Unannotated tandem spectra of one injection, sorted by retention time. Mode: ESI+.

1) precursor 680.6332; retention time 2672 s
m/z: 81.063 147.028 279.204 312.263 360.786 369.229 379.060 388.807 430.784 436.492 439.108 470.809 471.519 471.979 472.543 472.946 487.326 492.434 494.910 495.240 495.563 511.209 512.737 529.698 551.334 551.780 556.001 556.945 607.075 607.495 608.085 627.616 662.438 662.854 663.418 663.808
Intensity: 6 6 5 82 7 10 5 8 8 4 4 6 5 4 4 6 5 4 6 38 21 4 6 5 100 7 5 20 6 67 16 8 33 5 29 14

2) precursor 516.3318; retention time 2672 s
m/z: 56.969 85.008 88.122 89.063 91.097 102.133 119.125 127.124 135.065 327.277 355.196 415.178 499.535
Intensity: 4 7 11 4 2 100 36 2 5 8 15 4 2

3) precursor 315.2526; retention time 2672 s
m/z: 54.892 56.984 57.898 68.995 70.958 72.012 80.981 82.101 83.062 85.046 90.979 95.042 98.106 99.072 102.100 111.000 115.008 121.117 122.080 123.014 139.146 140.008 148.881 150.178 150.967 159.064 160.123 188.043 203.179 204.143 216.002 225.190 227.117 260.070 274.089 299.042
Intensity: 42 92 14 21 43 25 26 14 16 19 13 14 21 13 43 18 12 35 34 39 100 61 21 18 15 12 12 12 36 78 51 12 41 20 18 13

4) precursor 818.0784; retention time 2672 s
m/z: 99.049 182.111 183.949 185.127 284.989 355.205 356.742 384.778 396.790 410.746 426.686 427.814 440.936 445.060 468.913 481.660 482.943 484.061 484.758 498.757 510.805 526.601 527.044 531.969 537.982 553.004 553.421 570.284 579.876 585.528 701.344 724.163 759.015 773.679 800.011 800.722
Intensity: 15 24 85 31 22 25 32 45 42 16 41 19 23 19 16 15 21 30 16 22 57 17 94 19 19 100 15 15 18 22 19 15 21 24 20 20

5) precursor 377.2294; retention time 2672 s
m/z: 57.041 60.037 73.026 85.108 85.975 86.913 88.042 89.094 95.043 97.125 100.009 102.852 104.994 109.137 118.945 123.147 129.006 143.096 162.992 164.133 179.208 185.083 196.051 199.019 205.069 229.124 255.243 258.026 271.837 274.062 281.264 317.173 318.087 322.264 336.240 343.232
Intensity: 22 11 9 16 6 8 17 13 8 7 9 13 8 8 8 15 17 15 7 6 18 28 10 12 8 10 9 13 6 14 6 7 12 7 100 13

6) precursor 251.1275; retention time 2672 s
m/z: 57.023 58.992 81.100 82.955 95.047 97.088 98.977 109.149 117.128 120.036 121.055 123.145 135.117 148.965 151.964 153.085 163.005 174.970 177.049 191.230 195.144 205.057 209.073 233.082
Intensity: 12 100 2 2 9 2 18 3 3 7 5 3 3 31 2 7 5 3 3 3 3 3 4 10

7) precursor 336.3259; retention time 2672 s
m/z: 54.948 57.029 59.987 67.019 69.067 71.039 81.031 84.987 89.088 97.071 101.912 107.061 109.021 118.982 128.132 132.991 135.093 142.969 149.158 149.867 162.131 171.133 182.880 184.073 191.114 202.150 206.876 272.929 276.128 284.731 301.231 306.327 317.940 318.250 319.185 324.156
Intensity: 25 68 25 26 52 47 86 47 43 85 59 25 54 41 22 44 35 22 77 18 23 29 23 20 23 28 23 29 51 27 100 24 22 28 25 18

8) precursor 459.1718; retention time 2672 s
m/z: 73.032 73.979 88.074 90.983 96.967 119.027 123.153 127.113 148.930 149.897 158.981 166.919 167.943 202.057 206.215 215.275 221.036 221.994 225.012 226.108 227.168 239.101 240.103 267.322 285.105 286.162 294.947 295.895 296.327 298.960 300.068 358.367 369.999 383.338 400.154 425.057
Intensity: 29 14 12 19 9 42 13 10 64 26 95 33 18 12 7 9 26 51 62 100 17 54 48 8 13 11 7 10 8 33 76 9 18 95 13 8

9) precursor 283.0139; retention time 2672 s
m/z: 54.912 88.044 142.060
Intensity: 11 40 100

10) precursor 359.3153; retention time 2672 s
m/z: 54.899 56.904 71.000 72.900 80.975 83.080 85.069 91.061 95.117 97.013 99.009 100.050 177.033 206.971 269.022 270.118 341.295
Intensity: 10 10 8 4 8 3 5 3 6 5 100 39 7 3 3 16 8

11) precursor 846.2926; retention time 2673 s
m/z: 148.979 166.991 184.018 221.074 224.975 239.077 295.017 295.327 299.033 307.247 311.094 312.987 338.918 354.914 355.316 369.059 395.846 398.681 417.227 499.854 503.029 547.602 549.496 573.340 575.535 591.778 625.632 628.549 663.366 684.271 692.123 727.237 749.495 760.201 767.076 846.299
Intensity: 18 26 13 58 32 100 12 17 23 17 7 10 7 7 7 29 8 11 7 7 12 10 33 11 11 8 7 10 9 9 7 8 11 8 9 8

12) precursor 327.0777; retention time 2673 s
m/z: 56.976 72.977 74.102 91.072 97.045 98.981 121.963 134.894 153.081 153.878 163.976 167.008 170.990 172.038 218.176 221.186 221.912 225.025 226.749 227.085 234.117 239.026 243.850 251.927 267.170 272.132 285.869
Intensity: 9 7 2 9 2 26 2 2 5 2 2 2 3 3 2 79 5 30 3 3 3 100 4 2 2 3 3

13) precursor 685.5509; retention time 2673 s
m/z: 68.955 72.914 149.011 167.179 224.784 225.186 226.042 239.178 272.888 279.150 284.343 299.234 300.085 346.430 355.080 355.937 356.284 358.951 359.328 359.834 384.049 397.012 412.096 428.960 430.103 439.833 442.541 460.049 483.555 496.444 510.890 536.213 544.723 552.519 570.682 650.074
Intensity: 6 4 5 3 7 5 6 5 4 3 5 7 4 4 7 7 9 17 10 12 5 5 5 11 10 4 5 4 5 5 5 4 5 7 100 3

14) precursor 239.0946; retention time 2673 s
m/z: 44.978 54.914 57.042 69.060 72.947 88.106 89.073 90.941 92.117 96.917 100.091 102.970 104.884 106.000 109.096 111.014 119.957 121.127 123.141 124.864 130.043 137.984 141.074 142.069 158.081 164.038 166.210 166.965 167.908 179.995 183.981 194.207 198.130 212.142 222.111 223.030
Intensity: 20 15 45 17 45 9 31 41 13 16 10 12 11 9 12 10 14 21 17 13 8 27 9 42 28 11 11 8 17 9 36 15 16 19 100 9

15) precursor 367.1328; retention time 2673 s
m/z: 56.935 58.986 69.041 71.046 73.934 77.073 80.945 82.887 87.115 87.921 100.990 107.051 122.031 122.996 142.011 144.948 162.071 179.109 197.135 198.088 207.194 210.207 212.085 218.137 220.211 266.326 294.190 297.143 308.166 312.002 322.120 333.263 350.835 352.927 353.824 354.956
Intensity: 15 21 6 3 7 3 3 3 8 3 92 3 4 3 10 8 3 3 58 100 8 3 4 4 3 4 4 5 5 3 3 3 5 4 11 5

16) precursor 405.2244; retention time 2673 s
m/z: 57.011 71.085 85.103 91.077 102.104 109.147 113.062 123.071 148.981 151.030 161.127 193.047 215.013 220.825 221.937 222.800 223.140 224.081 224.952 226.101 226.980 228.019 240.028 240.955 241.812 294.804 295.976 297.041 298.124 300.133 301.295 302.188 315.089 316.304 316.903 363.135
Intensity: 43 68 19 12 28 14 11 23 53 37 13 16 10 13 31 13 18 37 26 42 100 55 20 30 20 10 24 25 56 24 29 26 19 18 26 24

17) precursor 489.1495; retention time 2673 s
m/z: 73.030 74.042 82.982 94.986 97.040 103.142 104.997 109.022 119.103 120.128 123.057 129.106 142.986 159.061 224.938 249.996 281.989 359.280 377.092 388.231 392.986 397.229 400.832 401.214 407.212 411.066 411.869 415.386 419.096 429.194 432.933 433.378 447.090 450.945 453.117 471.662
Intensity: 8 47 8 18 14 11 100 11 22 20 59 10 14 9 10 10 7 16 10 12 20 15 8 10 9 72 8 9 79 7 13 9 8 8 8 8

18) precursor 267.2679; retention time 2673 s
m/z: 54.910 57.013 69.037 71.067 81.051 83.056 85.018 96.958 98.916 101.031 105.069 107.099 109.106 111.072 119.110 120.969 123.010 125.078 133.065 135.057 137.138 147.122 149.089 151.009 153.081 160.988 163.129 165.121 169.048 175.073 179.047 193.072 207.117 210.972 225.152 249.187
Intensity: 7 100 27 12 14 15 9 20 14 11 6 13 27 13 9 12 22 7 16 9 10 11 21 15 13 9 7 15 15 9 10 14 6 6 11 11

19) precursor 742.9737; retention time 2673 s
m/z: 102.140 184.149 227.032 395.888 411.342 411.703 412.039 425.759 426.741 427.783 440.758 453.774 465.915 468.558 469.009 482.872 495.723 496.093 509.859 510.872 513.026 518.627 524.862 525.314 528.841 537.870 538.268 542.727 563.944 565.041 570.368 577.701 578.254 619.884 700.730 701.170
Intensity: 8 57 7 7 13 32 21 10 22 7 9 38 8 22 28 7 26 25 17 87 8 7 11 13 9 56 29 10 8 7 7 38 10 100 8 17

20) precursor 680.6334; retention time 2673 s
m/z: 133.002 147.062 149.071 161.046 176.164 189.187 243.189 257.137 264.222 286.052 287.224 300.047 312.182 313.288 314.263 354.743 369.341 383.277 388.838 409.183 413.714 437.522 448.093 490.798 496.231 497.163 528.240 534.054 552.371 576.676 577.368 590.598 609.407 629.886 646.781 664.494
Intensity: 5 16 7 19 5 5 7 6 6 6 16 5 6 11 5 5 100 5 4 8 6 5 5 5 6 9 5 6 6 6 9 5 12 5 6 11

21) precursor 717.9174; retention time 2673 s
m/z: 356.774 357.670 384.794 385.271 385.760 399.680 400.662 401.691 413.914 426.762 427.776 428.358 441.758 442.667 443.089 468.914 469.848 484.758 485.115 494.705 510.697 511.859 515.808 516.811 522.951 537.849 543.054 543.903 550.944 564.947 565.873 579.075 580.006 592.911 606.815 607.128
Intensity: 11 15 23 10 63 11 32 30 10 31 66 10 13 10 16 18 55 19 11 10 10 100 38 11 15 11 8 34 10 25 12 10 72 18 16 40

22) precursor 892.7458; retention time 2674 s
m/z: 81.000 93.051 95.010 121.014 134.975 137.156 184.076 325.101 339.041 340.941 355.115 366.970 508.698 551.683 554.108 577.666 579.643 591.411 592.427 592.737 593.362 593.844 604.760 605.523 609.197 618.457 618.775 619.606 636.630 666.113 674.646 807.817 815.710 845.600 846.000 874.956
Intensity: 5 5 6 5 8 9 5 13 100 11 26 5 5 5 7 16 14 42 14 16 31 20 12 13 6 6 11 11 5 6 9 9 6 33 8 6

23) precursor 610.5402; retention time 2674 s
m/z: 73.025 82.980 90.982 149.031 220.867 221.275 229.089 239.017 257.262 284.968 285.329 299.027 303.000 311.145 313.333 337.208 344.845 354.997 368.120 384.330 415.227 418.925 468.946 510.816 515.144 526.502 538.814 543.001 553.510 557.097 557.525 572.487 575.131 575.561 592.289 610.544
Intensity: 2 5 7 2 2 5 4 9 2 10 2 8 3 4 11 9 2 60 3 2 4 2 4 3 3 2 2 3 2 3 3 2 2 9 4 100

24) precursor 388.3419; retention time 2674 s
m/z: 54.956 56.907 71.050 73.007 74.042 83.116 84.994 91.071 101.033 111.021 112.989 129.031 133.021 147.029 148.958 151.020 168.138 171.987 222.031 222.901 224.972 226.141 227.028 228.006 240.163 240.842 242.163 249.868 284.903 298.013 299.117 300.974 302.133 355.069 360.698 361.250
Intensity: 4 16 22 7 4 4 2 5 33 62 3 100 4 55 4 5 3 3 4 3 4 5 17 5 5 4 3 3 14 4 4 7 3 25 3 3

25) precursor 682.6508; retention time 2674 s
m/z: 72.991 74.079 102.085 121.035 123.017 135.052 146.946 148.999 161.093 174.941 205.029 217.131 287.273 311.178 358.952 369.276 370.372 385.019 387.182 389.147 401.449 426.169 427.802 439.141 458.115 486.740 510.408 526.678 551.734 577.989 585.571 587.989 610.544 647.381 653.396 665.672
Intensity: 11 15 13 35 13 12 16 24 19 15 19 14 15 11 16 100 76 15 11 12 11 14 12 11 11 11 16 21 20 11 15 21 17 31 27 46

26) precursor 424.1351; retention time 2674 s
m/z: 56.959 58.990 85.082 87.917 88.997 99.053 102.086 104.975 114.988 133.082 142.030 143.073 148.830 150.974 152.945 156.992 202.153 222.909 226.005 283.078 303.965 337.833 352.253 353.861 354.226 355.904 357.308 363.109 367.987 381.995 383.801 385.994 389.342 392.159 399.836
Intensity: 9 3 3 2 5 100 7 3 4 7 5 4 4 2 2 4 4 2 2 2 3 4 20 15 7 3 2 3 5 6 5 3 2 4 2

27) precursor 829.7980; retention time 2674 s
m/z: 80.973 83.031 95.094 97.073 123.084 135.163 183.990 225.277 272.273 298.957 299.327 340.073 523.544 524.210 550.582 569.727 570.602 571.195 646.569
Intensity: 5 3 5 2 2 2 15 5 6 3 6 3 37 3 2 4 100 4 4

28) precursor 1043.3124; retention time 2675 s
m/z: 355.352 356.888 371.867 384.904 398.010 399.026 399.937 400.768 426.827 441.848 442.815 468.655 469.002 483.779 484.119 484.857 509.798 510.940 512.845 520.405 520.874 524.910 525.801 532.705 552.023 553.029 557.890 560.977 584.853 601.711 603.099 605.843 698.658 698.965 861.309 1001.370
Intensity: 8 15 7 16 4 12 17 7 32 20 8 19 16 6 8 8 11 54 5 7 10 4 38 5 18 100 13 5 20 6 8 5 4 7 5 4

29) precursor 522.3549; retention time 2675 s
m/z: 59.953 68.932 80.970 85.957 91.048 104.127 109.146 135.913 137.126 163.085 164.130 165.053 183.997 184.904 202.139 223.061 229.073 257.741 266.134 283.988 288.321 300.130 301.113 327.255 359.002 395.147 419.208 429.041 429.360 445.166 451.217 462.273 472.792 485.303 504.382 504.990
Intensity: 4 3 3 2 8 50 5 2 5 2 2 2 100 3 5 6 2 3 2 5 2 10 8 3 3 3 2 6 3 8 3 5 3 3 14 4

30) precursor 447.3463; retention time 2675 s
m/z: 56.896 57.966 72.016 73.003 85.077 87.996 93.956 99.960 142.117 148.977 150.034 166.927 177.151 199.152 202.043 208.205 224.862 225.980 227.074 227.990 240.008 273.187 289.024 306.047 325.811 327.989 341.754 343.924 358.766 359.679 360.053 360.989 361.310 361.822 362.215 372.388
Intensity: 13 7 6 13 32 5 4 11 16 100 36 19 8 7 5 6 6 12 9 9 5 5 4 4 5 11 5 20 8 7 10 17 12 22 27 5

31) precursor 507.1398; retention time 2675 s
m/z: 85.093 88.945 97.118 122.958 124.050 167.791 239.793 243.797 281.205 346.782 353.177 353.964 355.700 367.450 367.856 381.721 395.114 396.018 396.843 402.389 412.008 412.425 423.389 423.822 424.178 438.053 439.690 441.792 448.183 461.385 464.223 464.847 465.786 481.901 490.239 491.441
Intensity: 5 10 6 76 26 5 5 7 6 5 6 22 4 6 7 100 5 7 4 4 14 4 23 37 9 10 6 4 6 11 6 6 10 7 8 7

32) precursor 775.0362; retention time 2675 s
m/z: 184.082 224.957 226.068 241.026 314.380 315.339 355.384 355.824 383.452 383.889 399.695 424.794 425.766 440.898 467.849 471.700 482.874 494.836 498.668 508.896 509.926 513.697 514.113 514.904 521.240 522.771 524.819 525.736 540.611 541.856 552.054 563.899 577.953 591.024 605.106 714.947
Intensity: 4 8 4 5 54 100 5 7 10 16 5 4 24 11 27 4 20 4 4 7 56 19 9 8 4 4 5 6 4 17 9 5 19 7 17 36

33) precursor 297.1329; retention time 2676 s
m/z: 56.945 68.977 71.080 72.987 74.045 75.016 78.992 81.001 83.107 85.001 91.057 93.097 95.024 97.122 107.120 111.036 121.058 133.124 135.132 139.062 149.040 173.091 181.129 199.091 225.078 226.027 227.092 228.967 230.744 237.212 241.102 261.032 279.123 281.016 283.008 297.137
Intensity: 22 12 10 22 4 5 4 16 11 9 16 9 5 14 4 6 7 5 4 6 7 4 3 4 31 16 100 15 3 4 3 3 4 12 20 19

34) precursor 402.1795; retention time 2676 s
m/z: 73.006 74.000 98.961 100.015 100.952 149.019 150.166 150.903 167.117 169.067 172.000 221.136 221.996 222.960 225.101 225.812 226.161 227.048 229.006 239.128 240.025 240.787 241.210 280.770 294.918 295.299 296.289 297.031 298.841 299.223 299.767 300.955 313.232 315.139 344.210 369.415
Intensity: 22 11 46 22 8 12 10 12 21 11 10 19 9 59 47 7 14 100 16 27 9 8 42 6 8 15 7 81 6 20 9 36 7 21 10 8

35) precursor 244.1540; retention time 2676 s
m/z: 54.944 68.999 70.989 73.019 83.066 84.955 95.130 97.113 102.913 109.124 111.939 113.970 123.048 130.008 132.029 142.040 144.098 145.990 153.108 157.950 159.919 169.992 180.076 183.958 188.145 215.850 216.200 226.091
Intensity: 83 3 2 26 100 2 3 4 2 2 6 4 3 3 5 4 2 3 3 3 19 3 2 3 4 5 4 7

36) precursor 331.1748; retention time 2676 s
m/z: 56.970 69.011 71.088 73.010 81.016 83.020 85.005 86.948 88.088 89.120 91.087 95.082 97.002 99.002 100.990 108.053 117.113 120.968 135.088 147.085 149.067 163.007 176.971 187.166 203.099 215.083 229.020 235.001 239.069 243.136 253.055 255.185 257.217 271.054 274.926 313.148
Intensity: 17 3 6 7 12 10 4 2 3 3 9 9 4 100 4 13 3 5 2 6 9 3 6 4 4 3 17 3 3 2 2 3 3 21 3 10

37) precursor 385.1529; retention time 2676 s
m/z: 72.908 73.917 74.988 91.014 98.982 148.978 151.156 161.820 167.029 168.990 218.039 219.132 221.088 221.986 223.046 225.058 225.980 227.108 239.098 239.984 241.093 243.300 244.888 245.991 283.153 294.871 297.105 298.149 298.997 300.065 300.778 301.099 315.060 331.032 358.794 369.152
Intensity: 28 12 8 22 7 18 19 9 20 11 7 7 29 10 48 43 36 100 33 24 37 8 10 19 8 7 20 32 24 9 11 20 9 7 52 15

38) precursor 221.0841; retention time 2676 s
m/z: 57.020 69.063 72.944 74.067 74.997 81.061 83.040 89.073 91.015 92.055 92.998 95.061 97.087 98.984 107.077 109.082 119.023 121.103 135.043 136.944 139.080 149.025 163.070 167.010 176.995 181.100 209.080
Intensity: 6 4 25 3 9 2 3 3 22 3 13 6 4 3 6 3 2 4 4 2 3 100 4 3 5 3 11

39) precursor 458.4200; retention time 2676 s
m/z: 57.036 70.974 73.962 85.068 88.099 99.104 101.914 102.984 107.030 114.902 121.070 127.083 133.024 153.060 181.086 184.929 199.051 202.052 202.895 203.240 244.930 287.054 293.099 308.077 315.018 315.369 317.169 325.881 351.216 358.911 360.655 384.793 388.682 409.072 440.136 440.497
Intensity: 9 15 6 12 57 12 15 6 9 7 7 100 7 18 44 8 26 9 21 38 12 7 9 40 11 7 8 10 8 17 6 8 10 12 7 6

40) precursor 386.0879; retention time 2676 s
m/z: 72.966 74.011 88.031 90.982 92.027 99.090 100.049 102.076 148.987 150.164 160.987 166.963 168.001 219.123 221.018 222.147 224.947 225.937 226.996 227.961 239.086 240.046 244.933 262.889 295.939 298.993 300.049 313.298 314.118 326.990 355.670 356.803 357.760 358.704 359.945 369.402
Intensity: 15 13 4 11 4 6 7 4 13 6 3 12 5 13 9 20 48 51 6 8 15 26 17 14 6 7 22 3 4 5 3 4 100 3 4 5

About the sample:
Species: Homo sapiens
Acquired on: Orbitrap Eclipse
Sample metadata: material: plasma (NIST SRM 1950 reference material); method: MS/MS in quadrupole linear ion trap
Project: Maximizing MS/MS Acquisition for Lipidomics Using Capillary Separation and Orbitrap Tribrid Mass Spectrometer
